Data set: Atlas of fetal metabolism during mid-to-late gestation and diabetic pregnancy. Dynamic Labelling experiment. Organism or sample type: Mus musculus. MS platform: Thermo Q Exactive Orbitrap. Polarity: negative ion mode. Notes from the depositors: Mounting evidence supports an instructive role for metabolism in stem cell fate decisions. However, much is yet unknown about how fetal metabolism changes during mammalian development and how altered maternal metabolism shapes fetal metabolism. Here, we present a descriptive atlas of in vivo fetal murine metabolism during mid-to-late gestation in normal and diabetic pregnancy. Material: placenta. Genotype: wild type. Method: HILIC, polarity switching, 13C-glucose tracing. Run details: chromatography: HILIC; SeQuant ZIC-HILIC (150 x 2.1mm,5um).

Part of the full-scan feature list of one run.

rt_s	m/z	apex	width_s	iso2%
445	215.0451	2.0e4	36	-
448	115.0488	1.5e5	16	-
448	236.0290	1.4e5	16	-
448	190.0163	8.0e4	16	-
448	144.0762	5.6e4	19	-
448	252.0378	5.1e4	26	-
448	274.0322	4.3e4	26	-
448	372.0794	3.7e4	19	-
448	125.9582	3.1e4	26	-
448	190.0341	2.7e4	29	-
448	416.7618	2.5e4	29	-
448	154.0258	1.9e4	13	-
448	423.7640	1.8e4	19	-
448	240.1421	1.4e4	43	-
451	192.9884	4.9e4	16	-
451	158.0918	2.8e4	13	-
451	302.0527	2.2e4	26	-
451	536.7010	1.8e4	19	-
451	213.0066	1.8e4	23	-
451	552.6749	1.7e4	16	-
451	173.0444	1.4e4	30	-
455	152.0101	1.1e5	35	-
455	95.9602	7.5e4	35	-
455	260.0058	7.4e4	31	-
455	229.0815	6.0e4	29	-
455	118.9500	4.3e4	29	-
455	148.0598	3.3e4	19	-
455	306.0482	3.0e4	23	-
455	180.9502	2.7e4	25	-
455	136.9605	2.1e4	16	-
455	245.9901	1.9e4	19	-
458	208.9608	8.9e4	16	-
458	89.0423	8.3e4	16	-
458	185.0552	4.8e4	30	-
458	312.0588	4.5e4	13	-
458	96.9647	2.4e4	32	-
458	157.0601	2.0e4	16	-
458	400.7879	1.7e4	20	-
458	141.0652	1.5e4	26	-
461	211.9950	1.3e5	13	-
461	247.0380	1.3e5	16	-
461	156.0285	8.1e4	13	-
461	480.1811	6.9e4	22	-
461	316.1132	5.3e4	22	-
461	183.0395	5.0e4	13	-
461	162.0755	3.5e4	19	-
461	308.0974	2.4e4	33	-
461	166.0598	1.9e4	16	-
461	679.2270	1.5e4	13	-
464	210.9998	1.8e5	33	-
464	342.8238	1.1e5	39	-
464	253.0487	1.1e5	30	-
464	212.0428	7.9e4	23	-
464	398.7898	6.1e4	32	-
464	480.7351	4.2e4	32	-
464	178.9324	3.9e4	46	-
464	464.7608	3.9e4	30	-
464	269.8788	3.5e4	42	-
464	325.8448	2.2e4	23	-
464	258.0583	2.2e4	16	-
464	132.0649	1.8e4	13	-
464	407.7903	1.8e4	16	-
464	122.0343	1.3e4	26	-
464	199.0598	1.2e4	16	-
468	509.0792	1.8e5	23	-
468	416.0245	1.3e5	23	-
468	150.0326	1.3e5	17	-
468	171.0394	8.2e4	13	-
468	326.8500	7.3e4	24	-
468	196.0685	5.6e4	16	-
468	382.8161	5.3e4	20	-
468	587.0534	4.5e4	13	-
468	203.9836	4.4e4	13	-
468	192.9895	4.1e4	16	-
468	347.9989	3.4e4	13	-
468	186.9569	3.0e4	13	-
468	530.1027	2.8e4	17	-
468	461.9469	2.7e4	13	-
468	344.8215	2.4e4	26	-
468	206.9100	1.9e4	30	-
468	262.8766	1.8e4	23	-
468	520.7270	1.8e4	20	-
471	73.0280	1.7e5	17	-
471	360.9828	1.4e5	13	-
471	345.0088	1.0e5	20	-
471	173.0915	5.4e4	20	-
471	337.0540	4.7e4	20	-
471	326.0370	4.4e4	20	-
471	280.0211	3.4e4	20	-
471	268.0849	3.3e4	16	-
471	299.0260	2.7e4	36	-
471	448.7872	2.4e4	23	-
471	213.0763	1.7e4	33	-
474	232.0091	1.8e5	14	-
474	247.9832	1.5e5	14	-
474	172.9563	1.4e5	30	-
474	120.9792	1.3e5	14	-
474	192.0165	1.2e5	14	-
474	216.1339	1.1e5	17	-
474	154.9457	1.0e5	30	-
474	115.0489	7.4e4	17	-
474	244.9045	6.4e4	27	-
474	190.0164	6.0e4	14	-
474	154.0008	5.0e4	14	-
474	138.0269	5.0e4	14	-
474	276.1095	4.0e4	23	-
474	80.0102	3.6e4	170	-
474	188.9378	2.8e4	34	-
474	230.0210	2.4e4	24	-
474	99.0184	2.2e4	43	-
474	144.0439	1.7e4	46	-
478	282.0373	1.7e5	14	-
478	666.0092	1.3e5	14	-
478	650.0346	7.2e4	14	-
478	426.1598	5.6e4	17	-
478	278.0322	3.2e4	37	-
478	310.8763	2.7e4	20	-
478	246.1447	2.4e4	20	-
478	425.1284	2.1e4	24	-
478	187.0601	1.8e4	46	-
478	184.9665	1.6e4	24	-
478	152.0700	1.4e4	30	-
478	193.0705	1.2e4	17	-
481	258.0372	1.6e5	24	-
481	377.0838	1.2e5	17	-
481	427.0400	1.2e5	20	-
481	611.0877	1.1e5	24	-
481	305.5422	1.1e5	20	-
481	396.1127	8.7e4	27	-
481	635.1192	8.1e4	17	-
481	341.1072	8.1e4	30	-
481	275.0435	6.2e4	20	-
481	102.0262	4.2e4	30	-
481	379.0805	3.8e4	14	-
481	588.0726	3.6e4	27	-
481	337.0762	3.4e4	20	-
481	306.0652	3.3e4	17	-
481	305.0407	3.0e4	20	-
481	97.0279	2.5e4	33	-
481	404.1025	2.4e4	17	-
481	226.9950	2.3e4	14	-
481	126.9034	1.7e4	40	-
481	232.9234	1.7e4	27	-
481	281.0865	1.7e4	17	-
481	329.0288	1.6e4	27	-
481	170.0556	1.5e4	24	-
481	132.8661	1.3e4	27	-
484	103.0385	1.2e5	14	-
484	217.9587	1.1e5	17	-
484	221.0652	1.0e5	30	-
484	279.9147	1.0e5	17	-
484	283.9308	8.7e4	17	-
484	299.9043	5.7e4	14	-
484	122.0230	5.6e4	14	-
484	201.0502	5.5e4	23	-
484	226.9590	5.2e4	13	-
484	195.9766	4.8e4	13	-
484	785.0459	4.1e4	17	-
484	123.9004	3.6e4	141	-
484	606.0312	3.5e4	20	-
484	323.0762	3.3e4	17	-
484	150.0381	2.5e4	24	-
484	189.0758	1.6e4	24	-
484	170.0806	1.4e4	43	-
488	233.0764	1.8e5	24	-
488	180.0027	1.7e5	27	-
488	217.9876	1.6e5	17	-
488	260.0875	1.4e5	17	-
488	463.9756	1.1e5	20	-
488	201.9847	9.9e4	23	-
488	119.0244	9.8e4	10	-
488	466.0114	9.6e4	17	-
488	295.9650	9.5e4	13	-
488	263.9408	9.0e4	27	-
488	362.9490	8.8e4	13	-
488	239.0329	8.3e4	13	-
488	481.9854	8.2e4	13	-
488	138.9784	7.5e4	30	-
488	210.9852	6.4e4	27	-
488	243.0472	5.7e4	30	-
488	604.9944	5.5e4	10	-
488	346.9749	5.2e4	20	-
488	448.1110	5.1e4	27	-
488	267.9568	4.2e4	23	-
488	469.9835	2.9e4	20	-
488	177.0390	2.3e4	14	-
488	239.9666	2.3e4	17	-
488	331.0704	2.2e4	112	-
488	187.0961	1.8e4	40	-
488	250.1435	1.2e4	30	-
491	203.0658	1.8e5	17	-
491	290.9664	1.4e5	23	-
491	589.0204	1.3e5	17	-
491	198.0521	9.4e4	17	-
491	444.0297	8.4e4	20	-
491	168.9891	7.5e4	27	-
491	140.0699	6.6e4	27	-
491	246.0718	4.9e4	17	-
491	467.0887	4.5e4	16	-
491	148.0419	4.5e4	20	-
491	340.9956	3.5e4	13	-
491	228.0612	3.2e4	16	-
491	276.0824	2.9e4	13	-
491	171.9991	2.4e4	20	-
491	139.9921	2.2e4	17	-
491	329.0539	2.0e4	23	-
495	140.0044	1.8e5	20	-
495	439.0836	1.4e5	10	-
495	351.0978	1.4e5	23	-
495	140.0056	1.2e5	17	-
495	105.0177	1.2e5	16	-
495	231.0260	7.7e4	23	-
495	202.0706	7.3e4	34	-
495	141.0074	7.0e4	23	-
495	438.9432	6.7e4	13	-
495	221.0587	6.0e4	20	-
495	416.9619	5.8e4	13	-
495	163.0232	5.5e4	16	-
495	103.0021	5.3e4	50	-
495	140.0030	4.8e4	23	-
495	140.0012	3.1e4	17	-
495	316.0424	3.0e4	16	-
495	140.0192	2.6e4	20	-
495	368.0497	2.4e4	16	-
495	228.0265	1.8e4	17	-
495	74.9892	1.5e4	63	-
498	357.9458	1.9e5	17	-
498	275.9432	1.8e5	13	-
498	140.9157	1.7e5	27	-
498	400.9877	1.7e5	13	-
498	291.0822	1.6e5	16	-
498	241.9587	1.1e5	23	-
498	622.0660	9.3e4	23	-
498	422.9697	9.1e4	16	-
498	134.9239	8.7e4	27	-
498	335.9640	8.0e4	10	-
498	523.9962	7.1e4	13	-
498	297.9539	6.2e4	16	-
498	326.9872	6.0e4	20	-
498	373.9194	5.9e4	10	-
498	520.9459	5.2e4	13	-
498	395.9012	4.9e4	17	-
498	455.9220	4.6e4	20	-
498	431.0368	3.3e4	20	-
498	302.0633	3.1e4	13	-
498	563.9877	2.6e4	13	-
498	97.9723	2.1e4	20	-
498	99.9242	2.0e4	138	-
498	152.9343	1.8e4	23	-
498	444.9517	1.4e4	13	-
498	312.1705	1.3e4	33	-
501	266.0869	1.2e5	20	-
501	165.0176	9.1e4	37	-
501	232.0204	8.5e4	23	-
501	96.9713	7.8e4	27	-
501	545.9779	7.7e4	16	-
501	477.9039	5.6e4	23	-
501	350.0481	5.0e4	17	-
501	281.9513	3.9e4	23	-
501	618.9224	3.5e4	13	-
501	542.9275	3.4e4	13	-
501	493.8777	3.0e4	20	-
501	319.9069	2.8e4	27	-
501	361.9172	2.6e4	13	-
501	640.9045	2.1e4	13	-
501	148.9509	2.0e4	645	-
501	281.2473	2.0e4	338	-
501	280.0119	1.8e4	30	-
501	124.0387	1.7e4	27	-
504	118.0121	1.9e5	30	-
504	379.9275	1.1e5	23	-
504	274.0240	9.7e4	20	-
504	72.9916	8.6e4	30	-
504	308.9905	8.5e4	20	-
504	154.9946	7.9e4	10	-
504	162.9560	7.6e4	224	-
504	90.0262	7.4e4	30	-
504	252.9717	6.5e4	23	-
504	72.0156	4.8e4	23	-
504	499.8860	4.2e4	30	-
504	260.1235	3.9e4	20	-
504	303.9330	3.6e4	47	-
504	137.0232	3.2e4	30	-
504	515.8594	2.8e4	20	-
504	401.9095	2.0e4	23	-
508	296.1212	6.5e4	17	-
508	238.9756	5.7e4	20	-
508	236.8723	5.2e4	33	-
508	255.0739	3.9e4	20	-
508	276.8649	3.6e4	30	-
508	597.8621	3.1e4	17	-
508	229.0921	1.7e4	23	-
508	613.8359	1.7e4	13	-
508	264.9507	1.5e4	20	-
511	174.9453	1.9e5	47	-
511	136.9604	1.6e5	30	-
511	308.0560	1.5e5	37	-
511	158.9235	1.4e5	27	-
511	434.8618	1.4e5	17	-
511	254.9120	1.3e5	17	-
511	98.9722	1.2e5	27	-
511	412.8802	1.2e5	14	-
511	236.9012	1.1e5	20	-
511	196.8933	1.0e5	17	-
511	356.9976	9.5e4	17	-
511	220.8983	9.4e4	37	-
511	96.9717	9.4e4	14	-
511	232.9008	8.2e4	27	-
511	318.8750	7.2e4	27	-
511	610.1625	6.8e4	20	-
511	352.8595	6.6e4	20	-
511	334.8781	6.2e4	14	-
511	330.8777	5.9e4	17	-
511	307.1496	5.8e4	20	-
511	746.2804	5.7e4	20	-
511	554.8203	5.6e4	17	-
511	450.8358	5.6e4	14	-
511	158.9424	5.6e4	82	-
511	269.0531	5.5e4	17	-
511	372.1158	5.0e4	13	-
511	135.0325	5.0e4	30	-
511	472.8176	4.4e4	20	-
511	582.1187	4.4e4	20	-
511	178.8827	4.3e4	20	-
511	575.8799	4.1e4	20	-
511	285.0479	4.0e4	20	-
511	78.9601	3.9e4	27	-
511	356.8598	3.8e4	17	-
511	445.0164	3.7e4	20	-
511	451.1239	3.6e4	20	-
511	261.0366	3.3e4	17	-
511	420.0194	3.2e4	17	-
511	387.1159	2.7e4	14	-
511	174.9164	2.6e4	37	-
511	232.1289	2.6e4	20	-
511	156.9471	2.0e4	27	-
511	334.8493	1.8e4	17	-
511	316.8575	1.5e4	17	-
515	152.9846	1.2e5	14	-
515	456.8441	8.4e4	24	-
515	238.9090	7.2e4	37	-
515	348.0239	6.1e4	17	-
515	467.0314	5.0e4	17	-
515	336.0601	4.2e4	17	-
515	576.8020	4.0e4	17	-
515	326.9720	3.5e4	10	-
515	202.1181	3.3e4	17	-
515	340.8567	2.8e4	24	-
515	619.8440	2.5e4	17	-
515	185.0746	2.5e4	33	-
515	396.8520	2.4e4	27	-
518	306.0818	1.0e5	20	-
518	378.9794	5.1e4	24	-
518	580.0758	3.3e4	13	-
518	286.0118	3.0e4	68	-
518	167.9428	2.5e4	54	-
518	276.8937	2.3e4	17	-
518	380.8492	2.0e4	24	-
518	156.0108	1.7e4	27	-
518	107.0428	1.4e4	24	-
521	293.0451	1.4e5	20	-
521	260.8911	8.1e4	55	-
521	294.0483	5.4e4	17	-
521	602.0581	3.6e4	17	-
521	782.1401	3.5e4	20	-
521	398.1284	3.0e4	27	-
521	408.9900	2.9e4	13	-
521	565.0086	2.8e4	37	-
521	520.0550	2.7e4	13	-
521	478.8257	2.6e4	17	-
521	100.0024	1.5e4	62	-
521	103.0385	1.4e4	65	-
525	236.9866	1.4e5	17	-
525	143.0445	8.5e4	20	-
525	272.0877	6.5e4	34	-
525	314.9638	5.7e4	20	-
525	526.0633	5.2e4	17	-
525	285.0178	4.2e4	13	-
525	179.0609	3.7e4	13	-
525	338.9868	3.5e4	17	-
525	358.8674	3.4e4	24	-
525	177.0324	3.3e4	20	-
525	241.5437	3.0e4	13	-
525	651.1136	3.0e4	17	-
525	175.0168	2.6e4	17	-
525	453.0739	2.5e4	13	-
525	224.0315	2.3e4	34	-
525	295.0516	2.2e4	13	-
525	503.0760	1.9e4	20	-
525	721.0941	1.8e4	24	-
528	299.0135	1.9e5	17	-
528	395.0616	1.7e5	13	-
528	283.0286	1.6e5	13	-
528	117.0177	1.3e5	20	-
528	125.0227	1.2e5	17	-
528	228.9951	1.2e5	34	-
528	320.9953	9.3e4	13	-
528	361.0053	9.1e4	17	-
528	228.0475	8.9e4	17	-
528	99.0072	7.6e4	20	-
